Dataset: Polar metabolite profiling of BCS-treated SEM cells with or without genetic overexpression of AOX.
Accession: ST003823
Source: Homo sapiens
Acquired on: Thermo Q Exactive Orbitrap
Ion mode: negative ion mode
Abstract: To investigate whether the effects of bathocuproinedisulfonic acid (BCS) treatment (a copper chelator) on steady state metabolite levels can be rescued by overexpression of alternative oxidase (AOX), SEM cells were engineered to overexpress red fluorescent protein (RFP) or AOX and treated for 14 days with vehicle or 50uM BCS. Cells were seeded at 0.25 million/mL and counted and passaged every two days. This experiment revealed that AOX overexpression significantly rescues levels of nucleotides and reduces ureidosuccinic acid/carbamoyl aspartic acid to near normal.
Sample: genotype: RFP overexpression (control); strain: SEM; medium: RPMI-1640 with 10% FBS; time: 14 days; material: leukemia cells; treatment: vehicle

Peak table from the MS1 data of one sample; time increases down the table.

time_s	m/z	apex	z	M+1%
1089	984.680	1.3e5	-	-
1089	100.219	9.1e4	-	-
1089	417.861	7.9e4	-	-
1089	350.929	6.8e4	-	-
1089	397.860	6.3e4	-	-
1090	229.020	8.1e4	-	-
1090	335.053	5.6e4	-	-
1092	144.975	8.7e5	-	-
1092	188.932	1.9e5	-	-
1092	228.839	1.6e5	-	-
1092	122.931	1.2e5	-	-
1092	71.013	8.7e4	-	-
1092	386.881	8.1e4	-	-
1092	205.160	7.6e4	-	-
1092	590.816	7.1e4	-	-
1093	150.962	2.7e5	-	-
1093	898.710	1.2e5	-	-
1093	136.983	9.4e4	-	-
1093	384.876	8.2e4	-	-
1093	540.819	7.3e4	-	-
1093	444.894	5.8e4	-	-
1094	266.929	1.3e5	-	-
1094	123.004	9.6e4	-	-
1094	122.932	7.6e4	-	-
1094	790.077	6.7e4	-	-
1094	661.775	6.1e4	-	-
1094	399.884	5.6e4	-	-
1094	431.031	5.5e4	-	-
1096	306.922	1.4e5	-	-
1096	162.906	1.0e5	-	-
1096	139.001	6.1e4	-	-
1099	188.949	1.4e5	-	-
1099	205.974	7.5e4	-	-
1099	262.907	5.5e4	-	-
1100	281.248	1.9e5	1	26
1100	279.233	9.2e4	-	-
1100	905.697	8.7e4	-	-
1100	123.004	5.9e4	-	-
1102	843.387	1.1e5	-	-
1102	779.734	8.5e4	-	-
1102	156.943	7.8e4	-	-
1102	154.947	6.1e4	-	-
1103	640.782	1.4e5	1	21
1103	620.785	1.2e5	1	33
1103	456.834	6.4e5	1	6
1103	522.806	4.4e5	1	6
1103	408.855	3.1e5	-	-
1103	375.869	3.0e5	-	-
1103	355.873	3.0e5	-	-
1103	562.800	2.8e5	1	5
1103	734.738	2.3e5	-	-
1103	693.766	1.7e5	-	-
1103	673.769	1.6e5	-	-
1103	746.747	1.2e5	-	-
1103	946.671	1.1e5	-	-
1103	852.716	1.1e5	-	-
1103	799.731	1.1e5	-	-
1103	832.715	1.1e5	-	-
1103	726.751	9.9e4	-	-
1103	668.765	9.8e4	-	-
1103	567.802	8.1e4	-	-
1103	885.699	8.0e4	-	-
1103	112.988	7.6e4	-	-
1103	587.799	6.3e4	-	-
1103	648.769	6.3e4	-	-
1103	351.874	5.6e4	-	-
1105	326.909	8.6e4	-	-
1105	416.842	1.1e6	1	6
1105	840.705	2.4e5	-	-
1105	754.736	8.3e4	-	-
1105	352.868	7.8e4	-	-
1105	689.744	6.6e4	-	-
1105	787.721	5.9e4	-	-
1106	628.773	2.9e5	1	12
1106	681.756	9.2e4	1	29
1106	116.928	5.2e5	-	-
1106	856.679	1.4e5	-	-
1106	284.898	8.6e4	-	-
1106	392.881	7.2e4	-	-
1106	288.895	6.8e4	-	-
1106	636.760	6.4e4	-	-
1106	962.644	5.9e4	-	-
1106	117.929	5.7e4	-	-
1106	575.789	5.5e4	-	-
1108	644.747	1.6e5	1	18
1108	656.755	6.0e4	-	-
1108	472.808	3.1e5	1	6
1108	538.779	2.1e5	1	5
1108	750.715	1.3e5	-	-
1108	578.774	1.3e5	-	-
1108	286.916	1.2e5	-	-
1108	363.860	1.0e5	1	24
1108	383.856	6.9e4	-	-
1109	366.844	6.4e5	-	-
1109	424.829	1.2e5	1	28
1109	178.934	1.3e6	-	-
1109	432.816	5.8e5	1	8
1109	660.720	1.1e5	-	-
1109	368.842	1.1e5	-	-
1109	220.945	9.6e4	-	-
1109	766.688	9.4e4	-	-
1109	652.734	5.8e4	-	-
1111	326.852	9.7e5	1	4
1111	554.755	1.5e5	-	-
1111	594.748	8.1e4	-	-
1111	182.931	1.2e6	1	3
1111	448.790	3.4e5	1	8
1111	488.782	2.1e5	1	4
1111	200.942	1.3e5	-	-
1111	570.729	1.2e5	-	-
1111	161.958	1.2e5	-	-
1111	180.932	9.0e4	-	-
1111	676.697	8.6e4	1	31
1111	782.661	6.9e4	-	-
1111	798.635	6.9e4	-	-
1111	440.803	6.5e4	-	-
1111	302.890	6.4e4	-	-
1112	610.723	5.8e4	-	-
1113	156.952	1.5e5	-	-
1113	180.952	8.5e4	-	-
1114	382.818	4.5e5	1	4
1114	504.756	1.6e5	-	-
1114	466.762	8.0e4	-	-
1114	692.671	6.7e4	1	36
1114	506.754	6.0e4	-	-
1114	342.826	8.0e5	1	4
1114	464.764	2.9e5	-	-
1114	194.908	1.8e5	-	-
1114	586.703	1.1e5	-	-
1114	304.870	5.9e4	-	-
1115	520.730	1.1e5	-	-
1116	398.792	3.8e5	1	4
1116	480.738	2.6e5	-	-
1116	602.676	1.0e5	-	-
1117	222.885	4.8e5	-	-
1117	143.108	6.9e5	-	-
1117	320.844	1.2e5	-	-
1117	221.891	8.9e4	-	-
1117	119.002	6.7e4	-	-
1117	117.963	6.7e4	-	-
1117	167.038	6.1e4	-	-
1118	360.798	1.7e5	-	-
1119	276.854	1.2e6	-	-
1119	95.986	1.2e6	-	-
1119	139.976	9.7e5	-	-
1119	358.800	6.8e5	-	-
1119	118.958	4.1e5	-	-
1119	278.852	2.7e5	-	-
1119	162.948	1.3e5	-	-
1119	536.703	9.1e4	-	-
1119	237.865	9.0e4	-	-
1119	97.984	8.4e4	-	-
1119	141.974	7.8e4	-	-
1119	114.980	7.1e4	-	-
1119	458.756	6.1e4	-	-
1120	310.878	2.1e5	-	-
1120	432.816	9.4e4	-	-
1120	350.871	8.1e4	-	-
1120	414.766	3.1e5	-	-
1120	112.988	7.2e4	-	-
1120	580.695	6.0e4	-	-
1121	498.709	1.2e5	-	-
1121	482.735	8.9e4	-	-
1122	154.916	1.0e6	-	-
1122	496.711	2.4e5	-	-
1122	99.009	2.4e5	-	-
1122	116.929	1.3e5	-	-
1122	618.653	9.6e4	-	-
1122	177.932	6.3e4	-	-
1123	292.828	7.2e5	-	-
1123	198.905	1.1e6	1	3
1123	115.076	8.0e5	-	-
1123	238.859	6.6e5	-	-
1123	118.958	4.1e5	-	-
1123	101.061	3.4e5	-	-
1123	336.818	2.8e5	-	-
1123	156.914	1.7e5	-	-
1123	74.968	1.4e5	-	-
1123	416.764	1.1e5	-	-
1123	338.816	8.6e4	-	-
1123	436.774	8.5e4	-	-
1123	93.019	7.7e4	-	-
1123	596.669	7.6e4	-	-
1123	432.738	7.3e4	-	-
1123	634.626	6.8e4	-	-
1123	172.917	6.1e4	-	-
1123	210.882	5.5e4	-	-
1123	216.916	5.4e4	-	-
1125	374.774	3.7e5	1	4
1125	294.826	2.0e5	-	-
1125	430.740	1.5e5	-	-
1125	514.683	7.6e4	-	-
1125	552.677	7.0e4	-	-
1126	512.685	1.4e5	-	-
1126	474.729	7.3e4	-	-
1131	244.906	1.3e5	-	-
1131	448.790	6.0e4	-	-
1134	115.076	7.5e5	-	-
1134	129.019	3.8e5	1	5
1134	99.009	2.6e5	-	-
1134	112.988	7.5e4	-	-
1136	111.009	3.1e5	-	-
1145	448.790	7.1e4	-	-
1147	326.852	1.5e5	-	-
1148	112.988	6.4e4	-	-
1150	366.845	8.7e4	-	-
1151	244.906	2.0e5	-	-
1151	115.076	7.8e5	-	-
1151	310.878	1.1e5	-	-
1155	112.988	6.4e4	-	-
1156	350.871	6.5e4	-	-
1156	93.019	6.3e4	-	-
1158	116.929	3.9e5	-	-
1166	93.019	6.9e4	-	-
1166	112.988	5.7e4	-	-
1181	89.024	5.6e5	-	-
1183	112.988	5.7e4	-	-
